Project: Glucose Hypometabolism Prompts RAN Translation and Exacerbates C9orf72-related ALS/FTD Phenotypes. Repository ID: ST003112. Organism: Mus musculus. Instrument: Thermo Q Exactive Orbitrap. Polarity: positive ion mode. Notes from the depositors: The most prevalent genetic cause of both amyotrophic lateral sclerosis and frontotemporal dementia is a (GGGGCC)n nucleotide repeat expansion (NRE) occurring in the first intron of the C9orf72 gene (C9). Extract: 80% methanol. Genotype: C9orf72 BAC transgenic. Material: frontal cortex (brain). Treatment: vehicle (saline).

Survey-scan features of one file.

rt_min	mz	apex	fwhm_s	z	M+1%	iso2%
11.20	330.072	5.1e6	24	1	11	5
11.20	104.070	2.5e6	26	-	-	-
11.20	245.112	9.0e5	13	1	11	-
11.20	346.046	7.6e5	20	1	14	-
11.20	148.048	5.2e5	8	-	-	-
11.22	148.050	9.0e5	12	-	-	-
11.22	189.086	8.9e5	15	1	10	-
11.24	130.049	6.3e7	14	1	0	-
11.24	84.044	4.7e6	12	1	4	-
11.24	131.053	3.5e6	13	1	9	-
11.24	149.057	2.4e6	14	1	5	-
11.26	148.060	6.0e8	14	1	6	1
11.26	171.076	7.5e6	14	1	8	-
11.26	163.132	4.7e6	6	-	-	-
11.26	95.060	3.9e5	391	-	-	-
11.26	125.071	3.7e5	99	-	-	-
11.26	74.096	3.6e5	14	-	-	-
11.28	102.055	7.9e6	12	1	5	1
11.28	131.033	7.3e5	12	-	-	-
11.28	295.112	5.2e5	13	-	-	-
11.28	359.147	4.3e5	19	1	9	-
11.28	130.045	4.1e5	8	-	-	-
11.28	130.055	4.1e5	14	-	-	-
11.30	148.054	4.1e6	13	-	-	-
11.30	172.059	4.1e5	13	-	-	-
11.32	148.065	3.3e6	13	-	-	-
11.32	83.060	3.0e6	24	-	-	-
11.32	148.068	1.7e6	13	-	-	-
11.32	81.044	8.7e5	22	-	-	-
11.32	148.073	5.4e5	6	-	-	-
11.32	148.041	5.2e5	7	-	-	-
11.32	130.053	3.4e5	14	-	-	-
11.36	130.159	1.4e6	15	-	-	-
11.36	132.101	8.1e5	15	-	-	-
11.36	116.070	5.1e5	7	-	-	-
11.38	489.113	3.1e6	12	1	14	3
11.38	304.113	4.6e5	12	-	-	-
11.38	511.095	3.4e5	11	-	-	-
11.38	204.086	3.1e5	9	-	-	-
11.40	162.075	1.6e7	11	1	6	-
11.40	144.065	1.8e6	11	1	6	-
11.42	144.102	7.2e5	5	-	-	-
11.44	137.070	1.7e6	6	-	-	-
11.46	130.159	1.5e6	14	-	-	-
11.46	148.055	1.0e6	6	-	-	-
11.48	123.055	1.2e6	21	-	-	-
11.48	171.112	1.1e6	71	-	-	-
11.48	158.153	8.7e5	530	-	-	-
11.48	74.023	6.6e5	12	-	-	-
11.50	88.039	3.6e6	6	1	3	-
11.50	136.061	8.5e5	22	-	-	-
11.50	134.039	4.8e5	8	-	-	-
11.50	135.041	3.2e5	11	-	-	-
11.50	306.074	3.1e5	24	-	-	-
11.52	175.071	1.6e6	11	1	10	-
11.52	137.070	1.4e6	11	-	-	-
11.54	134.044	6.2e7	11	1	0	1
11.54	212.094	1.6e7	42	1	7	4
11.54	116.034	3.9e6	7	-	-	-
11.54	88.039	3.6e6	7	1	3	-
11.54	135.048	3.5e6	11	1	2	1
11.54	144.101	2.7e6	12	1	7	-
11.54	157.060	1.3e6	11	1	7	-
11.56	233.149	3.7e7	12	1	11	1
11.56	276.118	1.5e7	11	1	11	1
11.56	114.091	1.4e6	53	-	-	-
11.56	123.055	1.1e6	5	-	-	-
11.56	148.079	3.6e5	60	-	-	-
11.58	231.097	1.7e6	13	1	10	-
11.58	105.042	4.6e5	17	-	-	-
11.58	298.100	3.2e5	12	-	-	-
11.62	156.076	5.1e6	32	-	-	-
11.62	205.081	1.6e6	8	1	8	-
11.62	219.133	6.2e5	11	1	11	-
11.62	275.051	5.4e5	11	1	9	-
11.62	249.062	3.9e5	16	-	-	-
11.64	310.112	3.6e5	22	1	12	-
11.64	280.101	3.3e5	39	1	12	-
11.66	190.070	2.2e6	12	1	8	-
11.68	260.196	5.2e6	15	1	14	1
11.68	256.092	2.0e6	10	1	9	-
11.68	212.052	1.6e6	11	1	7	-
11.68	234.076	1.1e6	16	1	9	4
11.70	559.156	3.6e5	16	1	20	-
11.72	283.044	3.2e6	11	1	4	2
11.72	277.138	8.3e5	12	1	14	-
11.72	424.063	6.6e5	11	1	8	-
11.72	353.113	4.2e5	11	1	13	-
11.74	142.026	3.2e7	14	1	0	1
11.74	220.081	9.9e5	20	1	10	-
11.74	81.045	7.7e5	242	-	-	-
11.74	143.029	7.4e5	14	-	-	-
11.74	164.008	5.9e5	28	-	-	-
11.74	205.034	3.7e5	28	-	-	-
11.76	271.103	6.7e5	11	1	11	-
11.76	112.087	4.7e5	64	-	-	-
11.82	384.113	3.4e6	11	1	15	2
11.86	231.025	3.4e5	11	-	-	-
11.88	176.055	1.8e6	4	-	-	-
11.88	247.128	6.6e5	11	1	12	-
11.94	132.101	8.3e5	359	-	-	-
11.94	235.092	5.0e5	16	-	-	-
11.96	223.074	1.7e6	12	1	7	6
11.96	560.077	1.2e6	12	1	17	4
11.96	116.034	4.5e5	6	-	-	-
11.98	220.003	5.1e5	12	-	-	-
12.00	134.044	7.0e6	16	1	5	-
12.00	105.042	2.0e6	13	1	5	-
12.00	205.081	4.4e5	12	1	8	-
12.02	198.037	5.0e7	11	1	7	1
12.02	176.055	2.0e7	14	1	7	1
12.02	158.044	3.7e6	14	1	7	1
12.02	373.084	3.2e6	12	1	13	3
12.02	239.063	2.6e6	11	1	10	1
12.02	214.010	2.2e6	12	1	6	8
12.02	88.039	4.9e5	14	-	-	-
12.02	351.102	4.0e5	10	1	16	-
12.04	120.065	3.4e5	23	-	-	-
12.06	171.112	2.4e6	26	-	-	-
12.06	325.042	7.0e5	12	1	10	-
12.06	242.641	4.3e5	21	2	32	-
12.06	191.066	4.0e5	18	-	-	-
12.12	233.112	4.1e6	11	1	10	2
12.12	205.154	4.2e5	17	1	14	-
12.14	428.035	2.9e6	15	1	11	2
12.14	151.625	3.5e5	12	-	-	-
12.16	335.072	5.8e5	11	1	9	-
12.18	262.102	3.9e5	22	-	-	-
12.18	160.075	3.8e5	26	1	14	-
12.18	205.118	3.2e5	10	-	-	-
12.20	447.066	1.8e6	11	1	12	3
12.22	608.086	8.7e5	12	1	20	5
12.22	625.113	3.7e5	11	1	24	7
12.25	83.060	2.4e6	25	-	-	-
12.25	175.143	1.0e6	7	1	8	-
12.29	349.053	2.2e6	11	1	12	2
12.29	203.150	4.1e5	31	1	8	-
12.31	137.045	6.5e5	12	1	5	-
12.31	249.053	5.5e5	11	1	10	4
12.35	204.086	4.4e6	9	1	9	1
12.37	186.075	1.2e6	9	1	9	-
12.37	138.054	5.2e5	10	1	8	-
12.37	144.065	3.1e5	10	-	-	-
12.39	248.052	4.8e5	11	-	-	-
12.39	416.859	3.8e5	15	-	-	-
12.39	213.015	3.6e5	11	-	-	-
12.39	231.026	3.3e5	11	-	-	-
12.43	324.058	7.7e5	13	1	10	2
12.45	146.980	4.7e5	258	-	-	-
12.48	144.982	1.0e6	66	-	-	-
12.58	192.032	6.8e5	15	1	6	4
12.67	136.061	7.3e5	127	-	-	-
12.67	103.086	4.8e5	27	1	7	-
12.67	255.096	3.9e5	32	-	-	-
12.76	437.132	3.8e5	16	1	18	-
12.87	427.094	4.0e5	14	1	17	10
13.12	364.064	7.0e6	14	1	11	2
13.12	83.060	2.2e6	7	-	-	-
13.12	386.045	5.6e5	14	1	11	-
13.12	152.056	4.8e5	15	-	-	-
13.16	189.159	1.6e7	19	1	10	-
13.23	584.087	6.9e5	15	1	19	5
13.25	114.066	1.5e6	115	-	-	-
13.25	405.008	3.1e5	14	1	12	-
13.29	83.060	2.2e6	14	-	-	-
13.38	83.060	2.1e6	8	-	-	-
13.42	118.086	1.6e6	388	-	-	-
13.42	171.112	1.2e6	250	-	-	-
13.42	144.982	1.0e6	211	-	-	-
13.44	277.102	1.5e7	13	1	11	1
13.44	83.060	2.2e6	8	-	-	-
13.63	263.086	4.1e5	10	1	11	-
13.68	191.138	7.4e5	16	1	9	-
13.72	613.157	9.8e5	12	1	24	9
13.88	83.060	1.6e6	8	-	-	-
13.90	136.061	6.7e5	65	-	-	-
13.99	161.128	1.5e6	8	-	-	-
14.01	133.097	6.8e5	13	1	5	-
14.01	238.037	6.3e5	12	1	7	4
14.01	116.070	3.8e5	27	1	6	-
14.05	163.132	5.0e6	173	-	-	-
14.12	246.180	2.4e6	13	1	11	1
14.12	336.138	4.3e5	11	1	14	-
14.12	234.076	3.9e5	18	1	9	-
14.12	408.159	3.3e5	11	1	15	-
14.14	305.097	8.9e6	11	1	13	2
14.14	327.078	3.9e6	11	1	12	2
14.14	148.060	1.6e6	14	1	5	-
14.14	631.168	1.6e6	9	1	25	6
14.14	343.052	4.5e5	13	1	13	8
14.16	161.128	6.0e6	8	-	-	-
14.18	144.101	1.1e6	6	-	-	-
14.20	372.044	4.4e5	13	-	-	-
14.22	355.017	1.5e6	13	1	7	2
14.24	130.159	1.6e6	332	-	-	-
14.24	263.086	3.8e5	13	1	11	-
14.24	151.096	3.3e5	380	-	-	-
14.31	161.128	1.1e7	14	1	8	-
14.31	144.101	1.5e6	12	1	7	-
14.44	83.060	1.6e6	11	-	-	-
